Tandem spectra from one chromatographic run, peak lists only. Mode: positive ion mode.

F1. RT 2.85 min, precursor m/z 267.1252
High [15 to 50%]: 162.105 / 187.079 / 191.108 / 221.113 / 229.219 / 249.105 / 249.148 / 251.199
Top [over 50%]: 265.102 / 265.137

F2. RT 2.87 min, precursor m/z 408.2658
Mid [4 to 15%]: 135.113 / 141.066 / 358.220 / 373.237 / 374.245 / 392.247 / 406.195
High [15 to 50%]: 372.233 / 391.248
Top [over 50%]: 390.244

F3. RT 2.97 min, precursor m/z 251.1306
Mid [4 to 15%]: 131.039 / 145.104 / 148.044 / 178.046 / 185.053 / 193.089 / 203.079
High [15 to 50%]: 213.092 / 249.148
Top [over 50%]: 249.109

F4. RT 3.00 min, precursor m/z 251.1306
Mid [4 to 15%]: 99.049 / 165.018 / 182.079 / 193.121 / 249.017
High [15 to 50%]: 222.102 / 232.085 / 249.072 / 249.148
Top [over 50%]: 249.110

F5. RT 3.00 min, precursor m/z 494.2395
High [15 to 50%]: 121.073 / 131.085 / 193.070 / 211.101 / 281.129 / 457.718 / 482.670
Top [over 50%]: 383.088 / 491.223 / 492.219

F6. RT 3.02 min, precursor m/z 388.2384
Top [over 50%]: 165.088 / 180.084 / 189.085 / 205.049 / 217.188 / 230.159 / 275.210 / 330.135 / 371.237 / 382.200

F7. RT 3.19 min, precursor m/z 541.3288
High [15 to 50%]: 178.057 / 325.215 / 329.128 / 382.238 / 383.238 / 433.290 / 447.305 / 448.298 / 465.319
Top [over 50%]: 477.320

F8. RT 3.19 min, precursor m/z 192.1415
Mid [4 to 15%]: 120.051 / 128.997 / 140.009 / 166.055 / 172.066 / 188.070
High [15 to 50%]: 91.054 / 100.073 / 105.068
Top [over 50%]: 119.048

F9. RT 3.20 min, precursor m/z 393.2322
Top [over 50%]: 123.087 / 214.119 / 219.148 / 233.154 / 247.136 / 285.100 / 375.214 / 376.250 / 390.241 / 391.204

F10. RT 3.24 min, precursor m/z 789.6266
High [15 to 50%]: 145.096 / 161.135 / 167.103 / 295.237 / 343.262 / 627.508 / 645.522 / 772.588
Top [over 50%]: 135.116 / 771.596

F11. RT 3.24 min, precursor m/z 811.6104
High [15 to 50%]: 249.144 / 315.222 / 325.086 / 347.174 / 381.201 / 490.740 / 512.238 / 611.385 / 725.298
Top [over 50%]: 809.566

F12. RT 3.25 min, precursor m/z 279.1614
Mid [4 to 15%]: 101.003 / 163.083 / 201.079 / 204.106 / 221.117 / 240.068 / 269.104 / 277.144 / 277.182
Top [over 50%]: 203.103

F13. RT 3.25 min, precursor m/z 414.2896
High [15 to 50%]: 81.050 / 225.135 / 255.101 / 305.214 / 339.101 / 397.276
Top [over 50%]: 233.112 / 396.782 / 405.274 / 411.232

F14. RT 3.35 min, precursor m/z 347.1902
Top [over 50%]: 126.993 / 142.123 / 177.092 / 207.132 / 227.207 / 238.301 / 247.131 / 269.109 / 303.155 / 345.168

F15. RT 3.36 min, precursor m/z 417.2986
Mid [4 to 15%]: 406.276 / 415.785
High [15 to 50%]: 396.273 / 396.772 / 397.271 / 405.276 / 405.777 / 415.286
Top [over 50%]: 414.282 / 414.783

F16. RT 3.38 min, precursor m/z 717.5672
High [15 to 50%]: 247.167 / 700.551
Top [over 50%]: 185.133 / 248.178 / 289.216 / 573.468 / 591.487 / 645.498 / 681.527 / 699.546

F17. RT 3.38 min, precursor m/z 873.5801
Mid [4 to 15%]: 739.534 / 812.594 / 844.539
High [15 to 50%]: 443.213 / 811.586 / 813.600 / 829.558 / 843.529
Top [over 50%]: 827.556 / 828.553

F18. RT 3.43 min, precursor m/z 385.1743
High [15 to 50%]: 97.102 / 178.998 / 186.143 / 261.193 / 290.229 / 357.756
Top [over 50%]: 333.211 / 349.195 / 382.242 / 383.246

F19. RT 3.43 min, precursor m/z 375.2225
Top [over 50%]: 118.078 / 195.139 / 242.188 / 249.106 / 263.215 / 268.715 / 275.196 / 279.134 / 283.068 / 373.197

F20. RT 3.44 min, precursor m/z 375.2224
High [15 to 50%]: 149.097 / 199.133 / 202.159 / 254.177 / 276.202 / 310.261 / 373.159
Top [over 50%]: 201.154 / 275.198 / 373.202

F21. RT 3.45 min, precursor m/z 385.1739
Mid [4 to 15%]: 260.195 / 288.231 / 349.273 / 383.155 / 383.316
High [15 to 50%]: 167.104 / 318.239 / 345.167
Top [over 50%]: 382.239 / 383.242

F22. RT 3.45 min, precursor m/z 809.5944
Top [over 50%]: 119.045 / 183.104 / 231.093 / 275.032 / 351.157 / 395.238 / 436.118 / 457.228 / 702.264 / 807.554

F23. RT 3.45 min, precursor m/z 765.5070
High [15 to 50%]: 382.242 / 763.470
Top [over 50%]: 135.119 / 159.114 / 201.161 / 378.234 / 379.229 / 415.212 / 733.564 / 751.571

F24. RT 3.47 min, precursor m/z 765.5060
Top [over 50%]: 121.103 / 173.135 / 175.145 / 219.216 / 317.214 / 319.224 / 474.329 / 697.544 / 716.559 / 751.569

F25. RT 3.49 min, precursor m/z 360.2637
Mid [4 to 15%]: 236.202 / 267.057 / 331.023 / 345.185
High [15 to 50%]: 151.108 / 265.232 / 296.261 / 329.228
Top [over 50%]: 264.229 / 328.229

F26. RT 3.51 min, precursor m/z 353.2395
High [15 to 50%]: 119.085 / 153.092 / 233.153 / 235.164 / 263.162 / 272.173 / 290.181 / 317.210
Top [over 50%]: 289.179 / 307.188

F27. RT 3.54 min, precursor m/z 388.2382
High [15 to 50%]: 119.083 / 133.099 / 173.130 / 249.144 / 349.182 / 358.218
Top [over 50%]: 161.096 / 289.175 / 291.193 / 309.204

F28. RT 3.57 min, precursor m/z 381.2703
High [15 to 50%]: 109.103 / 148.076 / 157.100 / 171.110 / 202.079 / 212.120 / 274.070 / 319.150 / 348.266
Top [over 50%]: 379.240

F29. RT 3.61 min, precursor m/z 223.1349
High [15 to 50%]: 111.101 / 177.128 / 178.075 / 197.038 / 197.096 / 214.093 / 221.154
Top [over 50%]: 133.099 / 162.970 / 189.162

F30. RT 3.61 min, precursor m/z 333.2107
Top [over 50%]: 144.080 / 159.117 / 179.961 / 235.125 / 251.095 / 254.129 / 284.090 / 313.172 / 314.191 / 331.179

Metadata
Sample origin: Cyanobacteria
Mass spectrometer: maXis
Study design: A library of chromatographic fractions from cyanobacteria collections was profiled by LC-MS/MS for molecular networking and natural product discovery. Runs are plate-well fractions plus DMSO and solvent blanks; no treatment comparison is designed.
Preparation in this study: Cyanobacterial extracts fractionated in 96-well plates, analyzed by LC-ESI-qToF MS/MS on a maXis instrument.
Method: LC-ESI-qToF MS/MS, maXis
Title: Cyanobacteria
Accession: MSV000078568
